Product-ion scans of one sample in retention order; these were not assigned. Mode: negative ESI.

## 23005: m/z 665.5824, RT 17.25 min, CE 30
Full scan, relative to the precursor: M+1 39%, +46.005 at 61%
ProductMz	Intensity
623.581	1000
606.577	142
413.738	113
283.265	396
255.231	692
163.062	129
120.009	106
109.974	111

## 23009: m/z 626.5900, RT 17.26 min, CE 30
ProductMz	Intensity
626.593	1000
578.581	65
384.375	84
383.371	153
381.353	68
205.872	76
158.801	63

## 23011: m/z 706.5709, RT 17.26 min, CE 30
ProductMz	Intensity
624.582	43
507.509	41
395.217	42
263.022	42
246.889	45
206.952	39
156.809	38
112.986	106
83.025	1000

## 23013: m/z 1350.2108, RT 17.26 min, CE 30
ProductMz	Intensity
622.581	1000
323.984	786

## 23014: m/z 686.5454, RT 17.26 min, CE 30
ProductMz	Intensity
626.595	1000
625.591	510
624.585	159
590.586	45
578.566	51
396.372	57
395.373	73
394.371	61
384.376	97
383.372	119
382.369	73
381.357	53
260.239	39
254.221	66
252.951	36

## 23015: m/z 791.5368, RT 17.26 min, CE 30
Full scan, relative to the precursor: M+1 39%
ProductMz	Intensity
731.515	1000
701.501	220
699.501	213
628.021	126
549.831	128
367.978	120
355.179	112
285.358	110
266.302	137
231.023	149
125.929	197

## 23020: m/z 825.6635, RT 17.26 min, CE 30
ProductMz	Intensity
743.586	385
668.741	104
502.660	89
443.834	85
296.270	135
295.265	362
282.252	556
281.248	1000
277.776	97
201.078	262

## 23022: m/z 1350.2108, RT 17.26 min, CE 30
ProductMz	Intensity
725.624	521
724.619	1000
682.609	392
535.917	318
231.094	274
210.904	303

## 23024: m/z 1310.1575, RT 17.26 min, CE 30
ProductMz	Intensity
1259.398	356
1251.757	388
952.841	371
832.547	354
666.000	404
624.590	1000
623.589	386
602.097	346
267.172	313
240.090	321

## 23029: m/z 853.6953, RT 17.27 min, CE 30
ProductMz	Intensity
477.179	402
385.374	378
281.250	887
231.087	1000
229.144	358
229.108	601
229.072	425
143.887	293
104.954	314

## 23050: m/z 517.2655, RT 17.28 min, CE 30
ProductMz	Intensity
203.475	485
152.829	526
113.061	529
59.014	1000
57.601	491

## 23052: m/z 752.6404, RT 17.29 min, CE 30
ProductMz	Intensity
622.578	277
238.756	164
158.976	414
129.055	1000
129.019	838
100.934	592
89.947	159

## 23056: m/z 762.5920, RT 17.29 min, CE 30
ProductMz	Intensity
544.131	147
405.399	145
350.226	167
139.007	1000

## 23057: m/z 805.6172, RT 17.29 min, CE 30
ProductMz	Intensity
795.748	353
745.592	591
723.618	1000
681.603	765
281.251	640
148.953	982
135.828	310

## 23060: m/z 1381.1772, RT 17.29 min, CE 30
ProductMz	Intensity
1231.752	661
1206.066	616
855.076	608
757.627	1000
564.996	587
519.863	628
248.044	643

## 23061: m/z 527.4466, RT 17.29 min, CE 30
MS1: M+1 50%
ProductMz	Intensity
527.448	1000
329.085	47
207.141	40
159.146	44
66.932	40
59.014	61

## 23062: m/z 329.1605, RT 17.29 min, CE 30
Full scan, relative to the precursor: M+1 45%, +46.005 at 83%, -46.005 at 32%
ProductMz	Intensity
329.160	720
196.782	261
159.898	290
143.073	452
101.910	284
87.009	423
59.014	1000

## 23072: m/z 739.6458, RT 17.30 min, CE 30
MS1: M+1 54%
ProductMz	Intensity
398.740	423
301.217	903
263.053	492
152.997	645
117.020	425
83.075	390
83.025	1000

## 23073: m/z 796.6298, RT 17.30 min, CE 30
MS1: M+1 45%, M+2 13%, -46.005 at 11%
ProductMz	Intensity
658.651	39
656.987	46
654.606	174
456.494	40
173.045	581
141.017	1000
129.056	53

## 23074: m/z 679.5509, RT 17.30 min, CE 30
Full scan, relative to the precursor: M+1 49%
ProductMz	Intensity
267.099	915
192.095	938
158.976	1000
119.019	899

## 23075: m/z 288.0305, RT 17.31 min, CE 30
ProductMz	Intensity
228.981	45
227.973	167
203.973	109
185.963	44
168.960	12
166.861	12
76.071	11
59.014	1000

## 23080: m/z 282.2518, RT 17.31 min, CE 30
ProductMz	Intensity
282.252	1000
220.256	73
124.223	71

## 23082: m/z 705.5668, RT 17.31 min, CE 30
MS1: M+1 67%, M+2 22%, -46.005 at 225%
ProductMz	Intensity
564.669	828
486.176	819
152.996	1000
116.401	904

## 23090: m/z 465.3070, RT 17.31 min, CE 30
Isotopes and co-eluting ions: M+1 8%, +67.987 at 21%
ProductMz	Intensity
417.665	144
405.285	468
105.969	137
59.014	1000

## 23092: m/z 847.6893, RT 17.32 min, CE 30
ProductMz	Intensity
847.696	169
774.658	104
773.647	1000
350.303	68
296.268	137
295.266	147
185.952	59
168.043	336
108.946	64
105.889	58

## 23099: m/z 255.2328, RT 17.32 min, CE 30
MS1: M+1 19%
ProductMz	Intensity
255.233	1000
87.009	5

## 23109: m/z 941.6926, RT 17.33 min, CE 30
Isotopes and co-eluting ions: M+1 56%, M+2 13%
ProductMz	Intensity
786.663	39
785.655	309
467.264	25
448.524	28
168.044	60
141.017	1000

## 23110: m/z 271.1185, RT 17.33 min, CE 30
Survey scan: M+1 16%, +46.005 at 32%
ProductMz	Intensity
271.118	1000
87.009	521

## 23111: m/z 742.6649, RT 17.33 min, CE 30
ProductMz	Intensity
682.640	13
478.330	87
464.313	84
460.319	28
446.304	32
441.379	11
296.269	82
295.264	1000
295.228	12
295.220	16
282.252	68
281.249	959
281.214	17
196.038	14
158.975	14
152.996	11
140.012	32
121.041	10
98.983	11
88.004	15
87.008	62
78.959	13

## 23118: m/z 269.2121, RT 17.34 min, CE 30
ProductMz	Intensity
269.212	1000
124.073	137

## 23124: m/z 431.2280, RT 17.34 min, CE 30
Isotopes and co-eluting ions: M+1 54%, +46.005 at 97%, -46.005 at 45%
ProductMz	Intensity
200.191	192
87.009	361
69.896	239
59.014	1000

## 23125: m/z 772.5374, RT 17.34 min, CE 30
ProductMz	Intensity
522.362	41
494.324	38
339.327	14
326.314	18
325.311	303
311.296	70
309.281	32
298.284	17
297.280	349
296.266	58
295.264	1000
281.286	14
281.249	200
268.236	43
267.270	17
267.233	853
267.194	18
253.217	45
196.039	27
148.953	18
140.012	83
117.020	15

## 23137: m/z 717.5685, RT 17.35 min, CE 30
ProductMz	Intensity
712.742	130
657.614	1000
656.618	152
655.615	131
350.297	149
279.231	138
269.250	803
255.232	323
192.094	127
137.836	136

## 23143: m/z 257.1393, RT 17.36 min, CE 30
ProductMz	Intensity
257.141	1000
153.093	345
119.888	339
87.009	493
86.029	296
57.035	438

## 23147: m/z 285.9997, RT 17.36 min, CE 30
ProductMz	Intensity
249.613	195
140.233	177
125.683	182
87.132	182
59.014	1000

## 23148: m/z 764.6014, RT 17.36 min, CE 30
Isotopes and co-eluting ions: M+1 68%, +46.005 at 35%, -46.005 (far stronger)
ProductMz	Intensity
642.711	585
414.678	564
272.241	557
197.100	582
141.017	1000
86.014	559

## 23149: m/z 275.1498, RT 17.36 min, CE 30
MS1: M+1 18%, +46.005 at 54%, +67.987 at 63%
ProductMz	Intensity
275.154	1000
255.222	323
199.827	345
143.072	493
99.045	425
59.014	825

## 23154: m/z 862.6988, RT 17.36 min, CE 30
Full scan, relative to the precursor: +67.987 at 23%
ProductMz	Intensity
788.663	1000
787.661	164
786.661	117
311.298	191
168.044	245

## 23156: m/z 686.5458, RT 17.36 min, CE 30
ProductMz	Intensity
196.864	885
120.224	1000
110.539	893
100.933	935

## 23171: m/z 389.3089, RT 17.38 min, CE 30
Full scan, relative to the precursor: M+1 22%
ProductMz	Intensity
97.066	33
87.009	52
68.176	33
65.230	28
59.014	1000

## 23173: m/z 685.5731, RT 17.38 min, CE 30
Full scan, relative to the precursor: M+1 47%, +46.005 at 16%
ProductMz	Intensity
625.597	1000
87.925	138
85.607	149
77.991	156

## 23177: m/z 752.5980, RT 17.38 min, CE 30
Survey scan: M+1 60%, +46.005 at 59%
ProductMz	Intensity
752.599	1000
264.313	16
235.846	16
206.082	26
158.975	41
100.934	46

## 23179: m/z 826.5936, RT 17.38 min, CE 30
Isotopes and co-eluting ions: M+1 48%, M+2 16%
ProductMz	Intensity
745.599	59
744.594	474
711.764	22
480.348	92
466.327	32
462.340	28
339.001	23
297.856	22
296.269	60
295.265	598
282.254	77
281.309	23
281.249	1000
281.209	48

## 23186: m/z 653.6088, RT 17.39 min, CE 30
ProductMz	Intensity
636.597	75
594.582	124
593.571	1000
592.565	91
563.560	116
561.546	59
438.391	79
426.399	69
424.378	282
412.380	427
383.355	128
369.337	533
368.353	107
365.363	245
364.358	136
351.328	60
339.350	64
323.334	250
321.315	55
270.243	66
253.217	157
241.218	78

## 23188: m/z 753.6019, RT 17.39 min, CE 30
ProductMz	Intensity
753.602	1000
624.000	36
444.749	33
206.083	39
100.934	89

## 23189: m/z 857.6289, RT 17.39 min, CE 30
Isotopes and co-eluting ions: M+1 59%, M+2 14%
ProductMz	Intensity
723.573	294
705.596	423
601.130	168
101.024	1000
100.934	183

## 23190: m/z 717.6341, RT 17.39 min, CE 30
ProductMz	Intensity
657.622	150
488.215	116
307.777	93
269.248	1000
255.234	285
160.974	99

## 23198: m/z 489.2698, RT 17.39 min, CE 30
ProductMz	Intensity
356.243	514
191.584	475
78.474	404
68.003	485
59.014	1000
56.517	450

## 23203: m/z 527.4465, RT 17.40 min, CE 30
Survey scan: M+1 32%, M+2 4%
ProductMz	Intensity
527.448	1000
387.053	10
375.797	10
178.083	10
113.945	9
61.988	12

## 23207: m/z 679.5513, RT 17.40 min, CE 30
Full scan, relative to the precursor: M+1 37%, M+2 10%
ProductMz	Intensity
590.552	1000
395.085	59
252.232	79
205.968	59
142.055	58
97.067	64

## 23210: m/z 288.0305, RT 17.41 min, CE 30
ProductMz	Intensity
229.988	13
228.980	34
227.973	151
203.973	118
185.963	43
59.014	1000

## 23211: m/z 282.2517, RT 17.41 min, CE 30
ProductMz	Intensity
282.251	1000
142.337	88
77.645	79
67.230	65
58.845	69
51.983	68

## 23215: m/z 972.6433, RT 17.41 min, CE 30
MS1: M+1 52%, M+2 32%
ProductMz	Intensity
816.673	246
815.668	101
159.975	78
159.066	215
158.975	1000
157.050	91
142.022	78
141.017	730

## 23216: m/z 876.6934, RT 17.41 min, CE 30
ProductMz	Intensity
816.668	1000
803.656	369
802.655	662
582.329	279
283.263	318
238.066	255
195.043	234
168.044	764
121.922	198
119.036	303

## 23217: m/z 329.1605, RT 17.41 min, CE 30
ProductMz	Intensity
329.163	839
314.121	255
143.071	555
101.884	268
59.014	1000

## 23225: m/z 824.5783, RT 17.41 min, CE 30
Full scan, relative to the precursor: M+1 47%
ProductMz	Intensity
743.582	49
742.572	194
464.318	91
446.299	44
358.262	24
296.271	41
295.307	51
295.264	1000
281.250	44
279.235	28
196.040	23
87.010	23

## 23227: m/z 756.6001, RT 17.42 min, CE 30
ProductMz	Intensity
756.590	389
532.764	214
307.266	494
295.266	687
281.250	1000
112.928	215

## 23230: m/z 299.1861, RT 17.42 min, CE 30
ProductMz	Intensity
299.190	722
153.845	324
87.009	916
80.075	356
59.014	1000

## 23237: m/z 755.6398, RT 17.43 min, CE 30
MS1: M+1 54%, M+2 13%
ProductMz	Intensity
667.940	583
281.250	1000
280.902	680
106.079	551

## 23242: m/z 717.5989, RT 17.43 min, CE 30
ProductMz	Intensity
669.288	138
269.249	1000
255.234	302
101.002	128
82.930	135

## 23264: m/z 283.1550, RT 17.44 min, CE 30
ProductMz	Intensity
283.157	936
57.035	1000

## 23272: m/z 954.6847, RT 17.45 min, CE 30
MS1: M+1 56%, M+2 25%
ProductMz	Intensity
834.643	202
812.663	401
650.611	103
632.595	231
628.775	103
280.056	84
141.017	1000

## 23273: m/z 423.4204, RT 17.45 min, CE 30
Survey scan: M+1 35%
ProductMz	Intensity
423.426	1000
279.115	76
206.156	83
61.988	126

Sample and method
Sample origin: Caenorhabditis elegans
Mass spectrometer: Thermo Orbitrap ID-X Tribrid
Medium: NGM plates with OP50, 51 mM NaCl
Material: whole worms (day 1 adults)
Method: negative mode lipidomics, C18
Time: day 1 adult
Genotype: wild type
Sample: sample source: C.Elegans tissue
Project: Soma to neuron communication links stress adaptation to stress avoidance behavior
